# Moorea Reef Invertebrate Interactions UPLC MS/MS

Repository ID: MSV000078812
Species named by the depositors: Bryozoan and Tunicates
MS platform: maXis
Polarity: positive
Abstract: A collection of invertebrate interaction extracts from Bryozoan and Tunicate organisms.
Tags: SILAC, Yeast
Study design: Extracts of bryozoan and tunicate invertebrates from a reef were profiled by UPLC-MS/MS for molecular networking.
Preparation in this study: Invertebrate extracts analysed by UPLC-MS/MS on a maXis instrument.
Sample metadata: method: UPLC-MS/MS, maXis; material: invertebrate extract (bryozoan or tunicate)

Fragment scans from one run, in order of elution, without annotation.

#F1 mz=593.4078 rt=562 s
msms = [(104.1058,305),(134.9780,283),(167.9954,390),(184.0948,326),(283.2596,347),(336.3201,422),(535.4042,305),(560.3515,305),(591.3804,999),(591.4222,759)]

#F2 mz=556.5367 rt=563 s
msms = [(242.2494,65),(249.2738,46),(283.2617,593),(284.2682,97),(311.2926,999),(312.2963,246),(313.3002,46)]

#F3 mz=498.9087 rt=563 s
msms = [(109.1020,162),(120.8492,187),(158.9628,999),(161.0945,219),(226.9546,284),(308.9117,151),(313.3215,144),(317.1565,208),(322.8742,169),(323.2139,140)]

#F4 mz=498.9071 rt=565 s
msms = [(90.9856,276),(140.1418,128),(158.9633,999),(226.9514,246),(241.2752,124),(267.1694,131),(283.2933,128),(426.4810,151),(441.3000,178),(474.3490,175)]

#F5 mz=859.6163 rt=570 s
msms = [(184.0703,190),(185.0749,65),(226.9516,62),(362.9331,47),(420.7245,56),(440.9440,50),(441.2959,999),(442.2999,454),(443.3065,83),(856.6926,54)]

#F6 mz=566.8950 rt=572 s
msms = [(104.1261,150),(145.8733,206),(158.9624,395),(213.1364,138),(226.9511,999),(257.2845,147),(283.2668,161),(284.2910,268),(309.2851,141),(565.3822,147)]

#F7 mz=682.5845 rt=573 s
msms = [(358.3619,379),(391.3284,360),(528.4756,569),(529.4873,360),(530.4939,999),(531.4917,664),(542.4934,398),(543.4988,481),(626.4437,854),(679.4409,405)]

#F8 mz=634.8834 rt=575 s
msms = [(187.8018,171),(226.9491,999),(273.1911,168),(294.9377,187),(362.9250,639),(366.2291,138),(430.9177,297),(496.4635,149),(632.4603,193),(633.3702,190)]

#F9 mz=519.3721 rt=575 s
msms = [(237.1528,30),(295.1183,50),(295.1586,36),(297.3393,48),(407.2382,406),(408.2376,98),(408.2790,34),(409.0137,42),(482.4929,34),(519.3665,999)]

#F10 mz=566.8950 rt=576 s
msms = [(51.0606,121),(104.1061,118),(107.0509,123),(158.9626,468),(159.9631,128),(226.9509,999),(228.0770,126),(284.3001,161),(294.9434,128),(362.9279,121)]

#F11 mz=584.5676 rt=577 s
msms = [(242.9271,55),(256.2614,260),(257.2657,61),(284.2900,64),(300.2889,113),(312.2859,52),(519.3644,95),(582.5425,54),(582.5781,51),(584.5593,999)]

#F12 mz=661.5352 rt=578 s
msms = [(266.2467,455),(488.4815,469),(489.4795,544),(506.4916,822),(506.5485,435),(507.5002,958),(508.4948,999),(518.4887,476),(586.4736,442),(658.6033,394)]

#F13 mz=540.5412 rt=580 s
msms = [(100.9102,93),(256.2611,999),(257.2634,313),(274.2697,90),(283.2593,366),(284.2910,405),(285.2979,123),(302.2997,123),(311.2923,961),(312.2951,292)]

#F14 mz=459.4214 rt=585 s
msms = [(105.9651,782),(109.9576,599),(235.1265,999),(246.8681,716),(283.1194,582),(301.1310,749),(321.1578,649),(384.1388,699),(401.2873,599),(457.4267,683)]

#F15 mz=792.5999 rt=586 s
msms = [(95.0984,50),(150.0613,47),(161.1296,58),(183.9969,47),(184.0716,999),(226.9466,101),(230.1419,50),(550.3067,59),(789.5597,119),(792.5939,99)]

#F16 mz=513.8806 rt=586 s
msms = [(158.9644,657),(166.0930,712),(181.0465,616),(207.1254,671),(226.9479,999),(256.2617,698),(377.0219,643),(442.8340,630),(449.3959,684),(511.3727,712)]

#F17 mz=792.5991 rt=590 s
msms = [(184.0728,999),(226.9519,116),(270.9833,99),(403.2838,111),(405.3654,88),(722.5588,283),(731.5109,111),(741.4965,118),(790.5232,111),(792.5881,151)]

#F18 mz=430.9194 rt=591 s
msms = [(105.0702,289),(138.1008,338),(158.9619,999),(165.0865,586),(173.0968,289),(189.1344,317),(226.9519,489),(278.9083,303),(311.2909,517),(345.2798,282)]

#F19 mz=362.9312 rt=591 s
msms = [(71.0366,368),(154.0370,320),(158.9641,999),(190.0573,400),(226.9460,471),(252.2218,336),(281.1883,352),(307.1908,368),(361.1407,360),(361.2425,408)]

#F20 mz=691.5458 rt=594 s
msms = [(226.9496,256),(518.4917,452),(519.4993,181),(520.4952,216),(536.5011,999),(537.5088,549),(538.5071,208),(540.4765,338),(542.4966,214),(638.4486,340)]

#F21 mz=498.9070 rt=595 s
msms = [(158.9623,999),(159.9729,92),(219.1014,114),(226.9504,498),(227.9476,92),(242.2023,84),(312.3116,77),(321.2106,114),(345.2016,90),(496.2948,88)]

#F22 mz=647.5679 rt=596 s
msms = [(107.0487,448),(184.0752,358),(226.9481,551),(242.9232,579),(601.5684,351),(641.1119,344),(644.5958,407),(645.3573,661),(645.6017,344),(647.5651,999)]

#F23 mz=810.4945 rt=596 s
msms = [(184.0707,761),(185.0742,402),(226.9517,333),(667.5412,290),(741.4919,999),(742.5004,700),(744.4988,385),(747.4918,411),(755.4932,489),(790.5444,450)]

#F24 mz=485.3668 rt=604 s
msms = [(123.0475,637),(255.2245,666),(261.9667,767),(263.1333,622),(267.1557,565),(360.2581,579),(401.2662,594),(455.1778,565),(483.3280,999),(485.3676,680)]

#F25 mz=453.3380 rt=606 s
msms = [(45.0548,345),(116.9326,316),(128.8802,367),(155.1026,338),(187.0357,999),(190.9740,316),(209.0880,338),(296.2254,338),(394.1588,323),(451.2478,323)]

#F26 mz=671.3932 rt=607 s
msms = [(165.0869,712),(174.0971,821),(226.9499,999),(362.9230,821),(518.4999,917),(594.5826,875),(648.7835,766),(668.4517,945),(668.5079,780),(668.5928,917)]

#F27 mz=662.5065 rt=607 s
msms = [(123.1181,351),(142.9391,563),(264.2711,448),(419.2812,333),(502.4938,726),(503.4980,490),(520.5068,999),(659.5148,381),(660.3619,605),(660.4080,551)]

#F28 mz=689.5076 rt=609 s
msms = [(135.0048,460),(226.9528,849),(247.2552,521),(357.1694,548),(411.2607,433),(423.3234,451),(461.3733,451),(536.5074,469),(687.5056,557),(689.4993,999)]

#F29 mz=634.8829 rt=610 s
msms = [(158.9638,182),(226.9525,999),(228.9522,115),(283.2632,134),(382.3698,129),(556.4694,356),(557.4774,158),(569.3799,170),(591.4222,153),(632.4877,161)]

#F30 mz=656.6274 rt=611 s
msms = [(158.9618,231),(262.2538,369),(263.2545,241),(280.2585,254),(313.2547,191),(477.3258,195),(500.4767,663),(501.4837,241),(518.4875,999),(519.4907,303)]

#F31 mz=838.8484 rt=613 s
msms = [(158.9857,171),(184.0719,517),(226.9513,401),(362.9257,735),(362.9890,202),(430.9132,999),(701.4960,171),(706.4992,224),(770.5104,252),(835.5634,227)]

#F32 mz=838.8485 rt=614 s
msms = [(226.9507,753),(362.9243,999),(363.9226,293),(369.3495,230),(430.9111,890),(498.9030,308),(696.4724,219),(706.4971,242),(835.5884,222),(836.5394,265)]

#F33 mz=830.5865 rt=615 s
msms = [(150.1308,171),(184.0753,168),(226.9523,332),(227.8006,200),(363.2056,161),(420.8875,197),(430.9134,229),(591.4501,174),(646.8309,171),(830.5792,999)]

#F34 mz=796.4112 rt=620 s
msms = [(142.9367,126),(184.0319,101),(184.0714,406),(185.0774,105),(215.1302,105),(453.3014,157),(589.2745,105),(660.4216,999),(661.4264,472),(662.4163,198)]

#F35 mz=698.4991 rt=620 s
msms = [(226.9490,999),(293.2884,349),(294.9359,322),(296.3415,328),(326.2778,349),(362.9251,408),(365.2472,295),(542.4896,865),(543.5042,542),(696.4615,370)]

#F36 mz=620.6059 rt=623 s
msms = [(99.0350,176),(140.0664,137),(193.0881,179),(226.9509,330),(236.2439,157),(309.1983,148),(311.2958,422),(312.2994,243),(336.3262,655),(620.5977,999)]

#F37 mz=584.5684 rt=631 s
msms = [(71.9076,148),(107.0901,112),(119.0847,112),(243.9424,156),(283.2606,252),(284.2584,126),(311.2961,999),(312.2983,410),(447.2532,120),(582.5830,179)]

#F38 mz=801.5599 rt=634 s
msms = [(184.0741,428),(226.9500,731),(233.0109,232),(307.3015,240),(430.9009,308),(617.4177,232),(735.5132,268),(798.7146,244),(799.6302,304),(801.5562,999)]

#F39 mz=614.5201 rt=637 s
msms = [(283.2626,177),(284.2967,210),(312.3306,201),(317.1777,100),(356.3524,147),(360.2512,103),(361.2674,107),(612.3958,126),(612.5014,119),(612.5903,999)]

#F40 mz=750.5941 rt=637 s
msms = [(164.0071,767),(184.0814,726),(381.1969,739),(494.2899,684),(614.5178,767),(615.5408,999),(681.5249,657),(693.3679,780),(695.4890,808),(736.1367,657)]

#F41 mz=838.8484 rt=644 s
msms = [(226.9495,305),(362.9239,322),(430.9131,701),(498.8993,340),(566.8876,999),(567.8983,235),(587.5532,238),(634.8737,396),(702.8642,228),(835.5795,217)]

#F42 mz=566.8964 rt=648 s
msms = [(158.9627,312),(159.9682,69),(226.9505,999),(283.2665,160),(284.2942,311),(285.3014,107),(311.2940,188),(312.3237,161),(330.3381,71),(564.5975,65)]

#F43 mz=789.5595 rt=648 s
msms = [(158.9630,347),(184.0721,357),(226.9503,222),(362.9276,161),(430.9021,144),(447.8970,158),(724.4899,132),(786.5735,371),(787.5184,149),(789.5489,999)]

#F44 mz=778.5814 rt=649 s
msms = [(179.1490,223),(226.9531,383),(307.3075,269),(379.3393,227),(387.2885,999),(388.2842,273),(389.2950,301),(392.2859,383),(405.3002,273),(776.5387,269)]

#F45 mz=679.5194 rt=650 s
msms = [(162.0284,562),(197.1304,553),(226.9499,999),(270.9785,824),(299.2493,601),(384.4388,601),(423.3077,747),(516.5389,582),(611.4623,640),(677.5065,592)]

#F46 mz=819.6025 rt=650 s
msms = [(158.9660,387),(183.8300,394),(184.0732,999),(226.9512,576),(259.1549,481),(310.9181,379),(369.3266,379),(632.4299,365),(804.5791,408),(815.6407,445)]

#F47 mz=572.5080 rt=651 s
msms = [(284.2682,301),(284.3120,241),(285.2955,289),(311.3006,250),(487.4251,215),(540.9186,211),(569.4904,284),(569.5750,534),(570.5723,461),(572.5013,999)]

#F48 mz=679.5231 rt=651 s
msms = [(162.0295,999),(261.1697,342),(457.4352,391),(480.5379,349),(542.4984,545),(558.4941,545),(563.5347,349),(676.4914,461),(677.5054,566),(677.9529,363)]

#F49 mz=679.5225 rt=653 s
msms = [(113.1379,410),(162.0276,999),(273.2540,364),(341.1787,403),(350.2687,581),(485.1883,364),(542.4907,899),(543.4883,480),(558.4807,449),(679.5142,651)]

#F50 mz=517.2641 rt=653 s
msms = [(158.9761,314),(226.9531,400),(262.2187,350),(263.2536,335),(282.2801,342),(289.1687,364),(326.2464,342),(515.4360,378),(515.4675,500),(517.2598,999)]

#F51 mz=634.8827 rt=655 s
msms = [(104.0961,54),(158.9628,212),(195.1031,52),(199.0989,51),(226.9512,999),(228.9494,77),(353.3357,56),(356.3555,57),(362.9248,118),(363.9271,53)]

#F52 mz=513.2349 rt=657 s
msms = [(226.9480,711),(256.2618,405),(267.1139,378),(283.2566,594),(377.2577,360),(452.3652,369),(470.3629,369),(471.1052,378),(510.8405,396),(511.4529,999)]

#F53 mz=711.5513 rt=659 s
msms = [(226.9552,443),(270.2989,325),(403.8643,425),(538.4984,450),(538.5883,312),(556.5063,999),(557.5060,393),(708.5323,375),(709.5793,524),(709.6153,368)]

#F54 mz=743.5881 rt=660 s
msms = [(226.9492,878),(270.9757,401),(336.9221,704),(365.3013,628),(367.3218,416),(606.5427,469),(710.0208,454),(741.5890,999),(741.6073,916),(741.6719,424)]

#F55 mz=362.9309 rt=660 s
msms = [(90.9778,446),(156.9908,314),(158.9620,999),(162.9932,289),(226.9507,743),(227.9655,347),(240.2622,322),(242.8651,339),(300.8750,421),(361.2884,520)]

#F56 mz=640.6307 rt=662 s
msms = [(226.9493,247),(311.2916,368),(312.2975,94),(356.3497,242),(357.3501,273),(637.4263,96),(637.4831,123),(638.4268,113),(638.4871,96),(640.6223,999)]

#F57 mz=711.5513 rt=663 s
msms = [(177.1611,643),(216.9228,316),(226.9562,333),(337.0286,316),(430.4743,384),(539.5019,384),(556.5084,999),(556.5695,339),(557.5103,327),(652.4987,322)]

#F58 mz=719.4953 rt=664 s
msms = [(142.9388,307),(177.0893,284),(178.0275,266),(187.1430,307),(226.9505,999),(326.2774,266),(394.3136,278),(716.5283,272),(717.8405,307),(719.4875,910)]

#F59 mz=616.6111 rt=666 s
msms = [(109.1055,406),(135.0074,316),(135.1137,374),(158.9652,999),(191.1778,503),(226.9510,612),(361.2603,316),(502.9109,342),(597.5273,425),(613.4801,406)]

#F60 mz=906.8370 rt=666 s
msms = [(158.9659,467),(226.9495,577),(362.9284,999),(430.9133,736),(498.9033,601),(566.8862,626),(634.8743,323),(701.5010,363),(702.8676,358),(904.6513,353)]

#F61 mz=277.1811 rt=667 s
msms = [(118.8504,370),(169.9708,999),(170.9914,314),(194.0124,472),(212.0128,472),(235.8559,46),(236.0514,490),(254.0532,407)]

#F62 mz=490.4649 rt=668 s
msms = [(158.9638,999),(162.9453,791),(193.1188,854),(218.9194,936),(347.2527,895),(421.2359,916),(487.3048,916),(488.3821,874),(488.4106,916),(488.7479,895)]

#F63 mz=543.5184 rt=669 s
msms = [(107.9646,285),(217.1427,191),(263.1375,196),(396.9921,219),(407.1980,299),(468.4894,191),(522.5237,257),(541.4933,308),(541.5419,219),(543.5174,999)]

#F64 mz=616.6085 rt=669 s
msms = [(123.1180,896),(151.1430,598),(158.9661,762),(226.9524,865),(256.2465,628),(312.3276,999),(331.1810,536),(613.5466,865),(613.6106,711),(616.6000,577)]

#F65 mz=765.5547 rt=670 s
msms = [(164.0115,501),(218.9165,297),(226.9507,999),(294.9310,393),(341.1789,275),(362.9248,541),(362.9826,362),(430.9065,384),(701.5049,279),(765.5540,589)]

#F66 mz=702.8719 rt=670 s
msms = [(158.9617,107),(226.9508,999),(227.9479,77),(227.9581,73),(294.9384,88),(362.9261,183),(430.9131,162),(450.0761,53),(566.9065,58),(699.5460,70)]

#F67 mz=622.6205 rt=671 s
msms = [(226.9518,486),(230.9216,350),(249.1234,385),(311.2939,999),(312.2947,343),(338.3456,671),(380.9762,328),(411.3222,400),(619.5839,392),(620.7059,335)]

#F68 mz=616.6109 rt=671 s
msms = [(123.1163,791),(137.1326,475),(275.2798,534),(312.3192,999),(344.2164,475),(383.8077,495),(593.9497,504),(614.5292,682),(614.5774,554),(614.9547,752)]

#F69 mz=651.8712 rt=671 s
msms = [(120.0810,268),(158.9596,258),(225.7433,253),(226.9498,999),(243.9450,234),(296.1473,210),(363.2820,219),(382.2429,239),(411.3303,205),(502.8888,253)]

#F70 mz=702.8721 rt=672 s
msms = [(226.9518,618),(227.9563,129),(294.9382,209),(294.9951,116),(362.9272,866),(430.9127,999),(498.8968,167),(663.4490,272),(699.5573,219),(700.5680,121)]

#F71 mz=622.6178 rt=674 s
msms = [(218.9253,303),(226.9544,553),(284.3021,229),(293.2246,298),(311.2933,276),(338.3397,516),(352.9077,271),(387.9061,324),(620.4154,330),(622.6158,999)]

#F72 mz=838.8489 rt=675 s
msms = [(173.0796,438),(175.1188,248),(226.9502,748),(362.9279,720),(430.9153,999),(431.0031,136),(498.8994,318),(566.8781,287),(686.4778,143),(701.4837,151)]

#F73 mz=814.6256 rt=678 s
msms = [(118.0581,176),(127.8752,206),(150.1249,221),(158.9633,183),(184.0811,168),(191.0291,202),(226.9482,427),(271.0552,187),(351.2345,191),(814.6143,999)]

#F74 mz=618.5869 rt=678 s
msms = [(235.9016,301),(311.2986,590),(312.3276,710),(313.3252,363),(338.3448,999),(339.3427,386),(340.3815,397),(356.3583,340),(389.3484,318),(507.3761,290)]

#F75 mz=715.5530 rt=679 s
msms = [(226.9543,428),(242.9256,212),(362.9229,216),(558.5159,266),(647.5550,999),(648.5635,467),(711.7067,216),(713.4910,440),(713.5908,235),(713.6297,212)]

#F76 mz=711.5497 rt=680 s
msms = [(226.9529,486),(538.5007,465),(556.5060,999),(557.5128,571),(607.3986,349),(647.5600,973),(648.5598,491),(663.4547,455),(708.5928,333),(709.5972,380)]

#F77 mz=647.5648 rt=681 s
msms = [(166.0908,227),(226.9497,236),(233.1150,205),(308.2761,205),(363.2895,550),(473.3275,270),(524.8494,218),(645.3353,305),(645.6199,240),(647.5565,999)]

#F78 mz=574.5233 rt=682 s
msms = [(107.9687,618),(149.0960,552),(167.0098,539),(226.9510,999),(371.1635,578),(437.2777,618),(461.6779,565),(489.2362,500),(510.4370,670),(536.5471,552)]

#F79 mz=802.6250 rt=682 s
msms = [(120.9828,320),(226.9495,526),(228.9522,313),(259.2608,333),(293.2826,360),(374.2589,320),(417.3181,360),(430.9122,506),(732.5892,306),(802.6213,999)]

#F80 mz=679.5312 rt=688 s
msms = [(97.0129,594),(140.0548,809),(158.9636,670),(162.0296,999),(275.1577,557),(540.3685,670),(542.5067,835),(543.4847,796),(612.5254,796),(676.5506,733)]

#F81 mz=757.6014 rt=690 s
msms = [(216.9263,768),(226.9533,999),(296.2702,589),(380.6653,652),(392.3252,600),(754.5932,652),(754.6455,705),(755.5059,642),(755.6268,757),(755.6655,694)]

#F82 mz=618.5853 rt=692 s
msms = [(226.9486,187),(280.8781,152),(311.2912,988),(312.2898,144),(312.3270,547),(313.3274,281),(338.3416,999),(484.2245,149),(615.5970,149),(618.5809,290)]

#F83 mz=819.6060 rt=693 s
msms = [(158.9585,525),(184.0777,696),(226.9500,565),(228.2422,565),(276.2472,515),(428.2284,565),(755.4983,858),(804.5461,575),(817.5769,999),(819.6031,898)]

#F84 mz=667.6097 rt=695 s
msms = [(119.0801,243),(144.9188,261),(158.9598,325),(158.9807,257),(226.9496,999),(283.2652,307),(294.9346,440),(523.4713,307),(524.4722,463),(665.5018,330)]

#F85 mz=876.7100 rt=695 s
msms = [(146.1250,408),(158.9634,591),(226.9499,999),(235.1503,379),(312.3394,394),(401.9359,394),(430.9073,824),(501.3633,460),(566.8856,532),(873.7218,416)]

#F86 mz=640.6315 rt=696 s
msms = [(127.0735,433),(159.9705,386),(203.9320,354),(226.9485,503),(283.2562,417),(311.2895,834),(338.3296,386),(357.3519,999),(473.3268,488),(571.3372,488)]

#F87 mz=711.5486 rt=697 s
msms = [(226.9504,274),(281.2680,226),(538.4988,270),(556.5101,999),(557.5133,349),(572.5040,333),(636.4772,274),(647.5541,725),(709.4489,242),(709.4872,238)]

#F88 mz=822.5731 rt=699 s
msms = [(90.9776,306),(96.0879,306),(122.0982,281),(226.9485,999),(310.2226,331),(755.5046,312),(761.5096,412),(804.5538,400),(805.5588,287),(822.5610,375)]

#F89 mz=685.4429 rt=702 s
msms = [(120.9650,798),(130.9226,496),(164.0066,722),(226.9521,722),(342.3031,529),(523.4650,521),(545.4562,999),(615.4879,688),(682.5917,621),(683.5240,579)]

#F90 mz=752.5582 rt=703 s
msms = [(71.9648,684),(123.1182,807),(257.1636,725),(283.2159,712),(420.3087,725),(660.9080,630),(685.4451,780),(749.6291,999),(750.5370,684),(752.5648,643)]

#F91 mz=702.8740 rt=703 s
msms = [(158.9639,119),(226.9507,999),(227.9552,131),(228.9562,47),(294.9383,154),(362.9280,250),(430.9115,71),(563.4700,50),(566.8898,44)]

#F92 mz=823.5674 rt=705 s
msms = [(184.0728,999),(197.9664,490),(226.9554,814),(228.1612,444),(362.9196,444),(499.9179,490),(507.3004,435),(804.5458,546),(805.5601,740),(820.6569,527)]

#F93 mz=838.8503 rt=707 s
msms = [(158.9641,130),(184.0699,143),(226.9509,448),(294.9432,141),(362.9272,750),(364.9285,141),(430.9131,999),(431.9072,140),(498.8996,327),(566.8870,162)]

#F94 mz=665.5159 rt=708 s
msms = [(158.9608,439),(226.9532,999),(247.1741,325),(283.2671,471),(294.9310,490),(337.2659,318),(523.4692,789),(662.6021,337),(663.4556,630),(665.5110,827)]

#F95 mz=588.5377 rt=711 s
msms = [(147.0024,181),(149.0884,173),(270.9700,215),(285.2582,166),(303.1566,189),(311.2902,166),(399.2057,170),(585.3036,181),(585.4727,222),(588.5342,999)]

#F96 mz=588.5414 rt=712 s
msms = [(132.9857,811),(166.0649,724),(226.9557,999),(275.1967,637),(433.2144,768),(453.1650,768),(458.3963,652),(501.5060,709),(561.5667,695),(563.8738,652)]

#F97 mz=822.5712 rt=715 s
msms = [(115.0797,619),(184.0756,809),(185.0834,509),(268.9539,509),(354.2365,569),(430.9048,749),(663.5346,709),(755.5148,579),(756.5139,769),(804.5626,999)]

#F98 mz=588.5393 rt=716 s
msms = [(187.7990,135),(209.0766,98),(226.9524,188),(227.9717,98),(240.2285,102),(283.2964,100),(303.1981,112),(425.2943,102),(439.1671,102),(588.5353,999)]

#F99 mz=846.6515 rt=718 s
msms = [(226.9482,299),(323.1060,286),(362.9196,579),(430.9058,408),(430.9213,268),(437.9795,341),(446.8904,262),(774.6774,286),(844.6027,530),(846.6388,999)]

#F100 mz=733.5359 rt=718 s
msms = [(158.9628,414),(226.9484,999),(339.2852,741),(362.9197,768),(430.9045,387),(498.9048,489),(578.4867,644),(667.5185,500),(676.4675,725),(676.5433,451)]
